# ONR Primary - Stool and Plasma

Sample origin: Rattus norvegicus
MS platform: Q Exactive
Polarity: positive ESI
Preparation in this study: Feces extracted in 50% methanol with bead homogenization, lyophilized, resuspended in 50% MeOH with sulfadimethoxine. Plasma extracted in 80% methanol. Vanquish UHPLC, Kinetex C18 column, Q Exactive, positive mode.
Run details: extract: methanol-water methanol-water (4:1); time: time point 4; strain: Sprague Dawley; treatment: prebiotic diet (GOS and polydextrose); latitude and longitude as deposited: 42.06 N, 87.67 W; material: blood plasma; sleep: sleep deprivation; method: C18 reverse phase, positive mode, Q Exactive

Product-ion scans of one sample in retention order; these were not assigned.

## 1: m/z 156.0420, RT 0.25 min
picco 156.042: 100
picco 74.097: 20
picco 110.072: 14
picco 130.063: 12
picco 112.053: 2
picco 96.969: 1
picco 95.061: 1

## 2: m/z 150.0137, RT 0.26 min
picco 120.003: 100
picco 62.983: 82
picco 150.014: 61
picco 82.946: 21

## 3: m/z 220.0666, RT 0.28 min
picco 177.061: 100
picco 159.051: 60
picco 220.067: 53
picco 104.993: 23
picco 87.978: 20
picco 80.948: 16
picco 162.050: 16
picco 203.039: 11
picco 62.982: 10
picco 86.994: 6
picco 160.055: 5
picco 162.014: 4
picco 82.945: 4
picco 178.064: 4

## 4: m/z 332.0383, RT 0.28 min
picco 211.996: 100
picco 80.948: 36
picco 211.105: 22
picco 332.039: 15
picco 211.070: 12
picco 191.040: 9
picco 214.006: 9
picco 169.986: 8
picco 143.032: 8
picco 164.919: 7
picco 62.982: 7
picco 96.922: 7
picco 90.977: 6
picco 98.919: 6
picco 164.029: 5
picco 149.069: 5
picco 287.123: 4
picco 212.109: 4
picco 216.923: 3

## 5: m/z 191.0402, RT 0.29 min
picco 191.040: 100
picco 173.030: 20
picco 62.982: 6
picco 174.014: 1
picco 134.019: 1
picco 174.998: 1

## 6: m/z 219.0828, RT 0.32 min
picco 219.083: 100
picco 159.051: 89
picco 177.061: 86
picco 62.983: 16
picco 162.050: 16
picco 87.978: 9
picco 203.041: 7
picco 86.993: 6
picco 162.014: 6
picco 97.029: 6
picco 82.945: 4
picco 88.040: 4
picco 90.056: 3
picco 202.056: 3
picco 202.073: 3
picco 104.993: 3

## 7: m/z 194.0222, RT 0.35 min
picco 194.022: 100
picco 135.044: 21
picco 135.003: 21
picco 58.066: 5
picco 136.007: 3
picco 82.946: 2
picco 176.071: 2
picco 188.926: 2
picco 97.057: 1
picco 154.060: 1
picco 56.966: 1

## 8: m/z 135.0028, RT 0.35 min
picco 91.055: 100
picco 119.049: 60
picco 135.003: 11
picco 118.065: 4
picco 89.023: 3

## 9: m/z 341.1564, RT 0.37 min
picco 112.051: 100
picco 226.045: 63
picco 164.921: 19
picco 212.972: 7
picco 338.323: 5
picco 161.080: 5
picco 319.388: 5
picco 76.019: 4
picco 190.227: 4
picco 108.901: 4

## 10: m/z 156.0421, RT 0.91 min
picco 113.964: 100
picco 156.042: 73
picco 72.938: 62
picco 131.974: 54
picco 90.948: 26
picco 110.072: 18
picco 115.964: 12
picco 130.063: 10
picco 74.097: 10
picco 132.976: 9
picco 114.965: 8
picco 108.959: 7
picco 132.958: 6
picco 73.938: 5
picco 133.974: 4

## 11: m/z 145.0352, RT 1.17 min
picco 122.019: 100
picco 118.066: 12
picco 84.960: 8
picco 121.966: 7
picco 97.008: 7
picco 145.036: 4

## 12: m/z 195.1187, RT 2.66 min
picco 195.119: 100
picco 135.044: 61
picco 131.974: 22
picco 113.964: 22
picco 58.066: 21
picco 136.047: 12
picco 84.960: 9
picco 64.978: 3
picco 72.938: 3
picco 90.948: 3
picco 85.007: 3
picco 53.959: 3

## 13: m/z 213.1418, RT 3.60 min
picco 213.142: 100
picco 145.043: 35
picco 129.048: 25
picco 195.131: 20
picco 197.110: 10
picco 131.027: 5
picco 179.100: 4
picco 147.022: 3
picco 84.961: 3
picco 149.940: 2
picco 196.133: 1
picco 113.017: 1

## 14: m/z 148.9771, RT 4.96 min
picco 121.029: 100
picco 130.029: 60
picco 67.936: 59
picco 90.904: 46
picco 122.020: 38
picco 140.951: 35
picco 148.977: 34
picco 144.982: 32
picco 65.039: 27
picco 126.972: 26
picco 128.951: 22
picco 93.070: 20
picco 131.930: 19
picco 125.961: 18
picco 116.967: 17
picco 124.016: 17
picco 146.974: 17

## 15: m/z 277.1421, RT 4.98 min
picco 277.141: 100
picco 231.136: 60
picco 165.091: 49
picco 88.076: 45
picco 89.079: 43
picco 145.079: 42
picco 191.106: 41
picco 63.096: 36
picco 149.956: 36
picco 78.022: 35
picco 93.115: 33

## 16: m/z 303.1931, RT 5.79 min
picco 303.195: 100
picco 256.884: 36
picco 84.961: 34
picco 285.182: 33
picco 70.066: 20
picco 88.077: 17
picco 91.077: 17
picco 51.022: 15

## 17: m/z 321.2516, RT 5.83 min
picco 321.252: 100
picco 180.629: 3
picco 90.264: 3
picco 91.440: 3
picco 78.748: 3
picco 59.718: 3
picco 68.263: 3
picco 53.163: 3
picco 65.320: 3
picco 59.361: 3
picco 54.719: 2
picco 51.301: 2

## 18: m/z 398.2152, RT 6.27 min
picco 81.019: 100
picco 194.115: 27
picco 210.111: 26
picco 94.027: 20
picco 192.099: 17
picco 136.074: 13
picco 122.058: 10
picco 150.089: 10
picco 246.289: 7
picco 69.906: 7
picco 102.028: 6
picco 106.890: 6
picco 71.006: 6
picco 50.069: 5

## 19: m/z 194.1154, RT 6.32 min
picco 194.117: 100
picco 135.044: 37
picco 58.066: 14
picco 111.969: 8
picco 129.979: 5
picco 112.967: 5
picco 148.977: 3
picco 107.049: 2
picco 130.977: 2
picco 130.966: 2
picco 84.960: 2
picco 136.048: 1
picco 70.943: 1
picco 81.070: 1

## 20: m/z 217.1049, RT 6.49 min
picco 217.105: 100
picco 80.948: 12
picco 157.027: 9
picco 109.032: 4
picco 84.974: 3

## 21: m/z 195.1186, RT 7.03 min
picco 113.964: 100
picco 131.974: 89
picco 195.119: 80
picco 135.044: 21
picco 72.938: 15
picco 154.990: 9
picco 173.002: 8
picco 58.066: 7
picco 112.967: 6
picco 90.948: 5
picco 149.985: 5
picco 130.978: 5
picco 148.977: 5
picco 167.070: 4
picco 89.060: 4
picco 136.048: 4
picco 81.019: 3

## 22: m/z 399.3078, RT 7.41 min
picco 399.308: 100
picco 113.087: 7
picco 238.876: 6
picco 173.800: 6
picco 66.076: 6
picco 62.894: 6
picco 56.996: 5

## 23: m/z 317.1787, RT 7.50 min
picco 317.179: 100
picco 80.948: 4
picco 87.021: 4
picco 101.009: 4
picco 56.966: 3

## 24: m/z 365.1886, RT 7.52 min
picco 319.157: 100
picco 301.146: 91
picco 299.130: 31
picco 281.121: 28
picco 283.135: 11
picco 320.161: 9
picco 337.167: 9
picco 324.160: 8
picco 342.173: 6
picco 297.116: 6
picco 302.148: 6
picco 279.103: 5
picco 232.982: 4
picco 63.981: 3

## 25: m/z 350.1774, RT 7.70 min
picco 327.161: 100
picco 309.151: 79
picco 307.135: 37
picco 350.178: 12
picco 328.163: 11
picco 305.120: 10
picco 325.147: 6
picco 308.147: 5
picco 170.834: 4
picco 88.070: 3

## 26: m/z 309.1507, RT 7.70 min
picco 268.263: 100
picco 307.134: 39
picco 309.152: 16
picco 90.948: 10
picco 88.077: 8
picco 239.852: 6
picco 51.082: 4

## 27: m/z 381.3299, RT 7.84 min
picco 381.329: 100
picco 145.043: 23
picco 129.048: 14
picco 354.208: 14
picco 363.319: 8
picco 314.236: 5
picco 352.194: 4
picco 137.027: 4

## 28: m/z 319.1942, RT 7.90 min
picco 319.194: 100
picco 56.966: 15
picco 243.826: 6
picco 158.874: 6
picco 314.028: 6
picco 138.177: 5

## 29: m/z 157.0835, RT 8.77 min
picco 115.964: 100
picco 133.975: 52
picco 74.938: 44
picco 102.092: 17
picco 157.084: 13
picco 92.949: 11

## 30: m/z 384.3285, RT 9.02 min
picco 384.329: 100
picco 92.053: 12
picco 266.731: 6
picco 251.311: 6
picco 69.901: 5
picco 66.088: 5

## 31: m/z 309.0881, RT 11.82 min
picco 268.062: 100
picco 228.019: 15
picco 229.015: 13
picco 309.090: 12
picco 227.036: 12
picco 269.064: 10
picco 121.967: 5
picco 251.037: 5
picco 138.993: 4
picco 210.009: 4
picco 204.019: 4
picco 90.977: 3

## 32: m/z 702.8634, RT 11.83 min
picco 226.951: 100
picco 158.964: 52
picco 90.977: 37
picco 362.923: 11
picco 298.196: 7
picco 91.902: 6
